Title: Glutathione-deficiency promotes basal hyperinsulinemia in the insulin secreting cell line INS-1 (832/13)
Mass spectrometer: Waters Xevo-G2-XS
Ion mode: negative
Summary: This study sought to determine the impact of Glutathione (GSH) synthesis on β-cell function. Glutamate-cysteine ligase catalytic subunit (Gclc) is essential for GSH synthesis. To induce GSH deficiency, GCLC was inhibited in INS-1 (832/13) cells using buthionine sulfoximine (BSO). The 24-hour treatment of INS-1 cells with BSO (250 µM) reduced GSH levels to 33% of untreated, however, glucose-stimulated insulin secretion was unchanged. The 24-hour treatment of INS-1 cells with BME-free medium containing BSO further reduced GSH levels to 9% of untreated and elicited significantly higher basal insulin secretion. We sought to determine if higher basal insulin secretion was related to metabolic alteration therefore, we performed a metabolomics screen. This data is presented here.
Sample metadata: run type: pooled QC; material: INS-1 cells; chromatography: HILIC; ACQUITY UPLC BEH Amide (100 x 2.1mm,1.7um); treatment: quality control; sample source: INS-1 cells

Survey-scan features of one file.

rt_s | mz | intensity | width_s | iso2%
431 | 389.065 | 7.6e3 | 3 | -
431 | 569.858 | 7.2e3 | 3 | -
431 | 429.925 | 6.7e3 | 2 | 20
431 | 482.959 | 5.9e3 | 3 | -
432 | 260.939 | 8.8e4 | 3 | -
432 | 256.903 | 6.7e4 | 2 | -
432 | 210.027 | 5.1e4 | 3 | -
432 | 370.051 | 2.6e4 | 2 | -
432 | 192.016 | 1.8e4 | 2 | -
432 | 112.050 | 1.8e4 | 2 | -
432 | 367.971 | 1.4e4 | 3 | -
432 | 271.984 | 1.3e4 | 1 | -
432 | 273.073 | 8.9e3 | 3 | -
432 | 421.061 | 7.5e3 | 2 | -
432 | 491.974 | 7.4e3 | 2 | -
432 | 349.960 | 6.3e3 | 3 | -
432 | 340.907 | 5.7e3 | 2 | -
432 | 307.150 | 9.0e3 | 6 | -
433 | 347.032 | 5.2e4 | 5 | 5
433 | 445.052 | 2.1e4 | 3 | -
433 | 540.053 | 1.8e4 | 3 | -
433 | 215.114 | 1.4e4 | 3 | -
433 | 433.133 | 1.2e4 | 3 | -
434 | 308.098 | 8.4e4 | 3 | 2
434 | 335.156 | 3.1e4 | 3 | -
434 | 188.055 | 2.9e4 | 3 | -
434 | 264.107 | 1.1e4 | 3 | -
434 | 415.990 | 8.4e3 | 4 | -
434 | 170.044 | 8.0e3 | 3 | -
434 | 298.071 | 6.0e3 | 3 | -
434 | 436.805 | 6.0e3 | 5 | -
434 | 603.074 | 8.1e3 | 4 | -
434 | 467.090 | 2.3e4 | 3 | 10
434 | 621.086 | 1.0e4 | 3 | -
434 | 225.006 | 5.9e3 | 2 | -
434 | 317.056 | 2.0e4 | 3 | -
434 | 380.014 | 9.8e3 | 5 | -
435 | 282.027 | 6.5e3 | 3 | -
435 | 541.040 | 5.7e3 | 3 | -
435 | 365.119 | 1.1e4 | 2 | -
